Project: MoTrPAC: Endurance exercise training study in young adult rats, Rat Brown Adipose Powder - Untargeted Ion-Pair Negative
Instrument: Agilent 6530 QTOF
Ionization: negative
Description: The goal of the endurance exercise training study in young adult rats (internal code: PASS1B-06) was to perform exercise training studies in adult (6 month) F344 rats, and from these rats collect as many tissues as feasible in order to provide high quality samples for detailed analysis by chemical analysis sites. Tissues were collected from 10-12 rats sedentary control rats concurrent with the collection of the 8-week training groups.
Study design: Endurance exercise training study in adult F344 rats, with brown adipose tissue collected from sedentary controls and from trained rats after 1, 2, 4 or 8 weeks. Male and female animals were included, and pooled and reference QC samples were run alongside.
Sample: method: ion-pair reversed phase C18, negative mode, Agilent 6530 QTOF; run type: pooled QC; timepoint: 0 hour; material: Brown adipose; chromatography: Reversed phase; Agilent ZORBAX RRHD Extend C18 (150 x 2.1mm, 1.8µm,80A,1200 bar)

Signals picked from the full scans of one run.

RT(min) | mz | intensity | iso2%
14.14 | 869.012 | 1.9e3 | -
14.15 | 231.934 | 7.2e3 | -
14.15 | 471.242 | 6.3e3 | -
14.15 | 1092.998 | 4.2e3 | -
14.15 | 1088.992 | 4.0e3 | -
14.15 | 1137.002 | 3.8e3 | -
14.15 | 1159.007 | 3.6e3 | -
14.15 | 1120.999 | 3.5e3 | -
14.15 | 1087.003 | 3.4e3 | -
14.15 | 1075.005 | 3.4e3 | -
14.15 | 1050.995 | 3.4e3 | -
14.15 | 1084.999 | 3.4e3 | -
14.15 | 1104.019 | 2.4e3 | -
14.15 | 1020.020 | 2.2e3 | -
14.15 | 976.995 | 2.2e3 | -
14.17 | 1143.001 | 4.0e3 | -
14.17 | 1132.996 | 3.7e3 | -
14.17 | 1118.997 | 3.6e3 | -
14.17 | 1044.995 | 3.2e3 | -
14.17 | 1034.995 | 3.2e3 | -
14.17 | 1094.997 | 3.1e3 | -
14.17 | 1054.997 | 3.1e3 | -
14.17 | 1195.015 | 3.1e3 | -
14.17 | 1062.993 | 3.0e3 | -
14.17 | 468.263 | 2.7e3 | -
14.17 | 1090.017 | 2.5e3 | -
14.17 | 964.989 | 2.5e3 | -
14.17 | 1006.999 | 2.5e3 | -
14.17 | 955.000 | 2.4e3 | -
14.17 | 834.005 | 1.9e3 | -
14.19 | 1122.971 | 5.5e3 | -
14.19 | 1189.002 | 4.0e3 | -
14.19 | 1148.998 | 3.9e3 | -
14.19 | 1196.999 | 3.7e3 | -
14.19 | 1072.994 | 3.7e3 | -
14.19 | 1186.998 | 3.6e3 | -
14.19 | 1135.005 | 3.6e3 | -
14.19 | 1183.001 | 3.4e3 | -
14.19 | 1179.000 | 3.3e3 | -
14.19 | 1028.995 | 3.1e3 | -
14.19 | 1042.995 | 3.0e3 | -
14.19 | 1004.991 | 2.8e3 | -
14.19 | 1000.988 | 2.7e3 | -
14.19 | 972.979 | 2.5e3 | -
14.19 | 960.989 | 2.3e3 | -
14.19 | 981.910 | 1.9e3 | -
14.19 | 792.983 | 1.9e3 | -
14.20 | 1107.003 | 3.5e3 | -
14.20 | 1102.994 | 3.4e3 | -
14.20 | 1052.995 | 3.3e3 | -
14.20 | 1068.995 | 3.0e3 | -
14.20 | 1032.991 | 3.0e3 | -
14.20 | 1010.991 | 2.8e3 | -
14.20 | 976.982 | 2.7e3 | -
14.20 | 954.988 | 2.5e3 | -
14.20 | 998.991 | 2.4e3 | -
14.20 | 970.991 | 2.2e3 | -
14.20 | 936.986 | 2.0e3 | -
14.20 | 924.986 | 2.0e3 | -
14.22 | 283.124 | 6.5e3 | -
14.22 | 1154.998 | 4.0e3 | -
14.22 | 1165.003 | 3.9e3 | -
14.22 | 1180.998 | 3.9e3 | -
14.22 | 1138.995 | 3.8e3 | 99
14.22 | 1032.007 | 3.7e3 | -
14.22 | 1172.995 | 3.7e3 | -
14.22 | 1161.002 | 3.6e3 | -
14.22 | 1098.002 | 3.5e3 | -
14.22 | 1036.994 | 3.4e3 | -
14.22 | 1100.994 | 3.3e3 | -
14.22 | 1144.999 | 3.3e3 | 103
14.22 | 1082.996 | 3.2e3 | -
14.22 | 994.989 | 3.0e3 | -
14.22 | 986.003 | 2.8e3 | -
14.22 | 1046.013 | 2.7e3 | -
14.22 | 910.969 | 2.6e3 | -
14.22 | 352.231 | 2.5e3 | -
14.22 | 1124.158 | 2.4e3 | -
14.22 | 974.987 | 2.3e3 | -
14.22 | 950.986 | 2.1e3 | -
14.24 | 1191.000 | 4.2e3 | -
14.24 | 1111.000 | 4.0e3 | -
14.24 | 1130.999 | 3.9e3 | -
14.24 | 1177.001 | 3.7e3 | -
14.24 | 1104.994 | 3.6e3 | -
14.24 | 1048.004 | 3.6e3 | -
14.24 | 1012.988 | 3.3e3 | -
14.24 | 1090.994 | 3.2e3 | -
14.24 | 1040.989 | 3.2e3 | -
14.24 | 1074.009 | 3.1e3 | -
14.24 | 992.009 | 3.0e3 | -
14.24 | 1022.991 | 2.9e3 | -
14.24 | 1002.991 | 2.8e3 | -
14.24 | 1006.988 | 2.5e3 | -
14.24 | 1030.992 | 2.5e3 | -
14.24 | 919.994 | 2.2e3 | -
14.24 | 896.964 | 2.1e3 | -
14.24 | 930.985 | 2.1e3 | -
14.25 | 952.996 | 5.9e3 | -
14.25 | 1163.003 | 4.1e3 | -
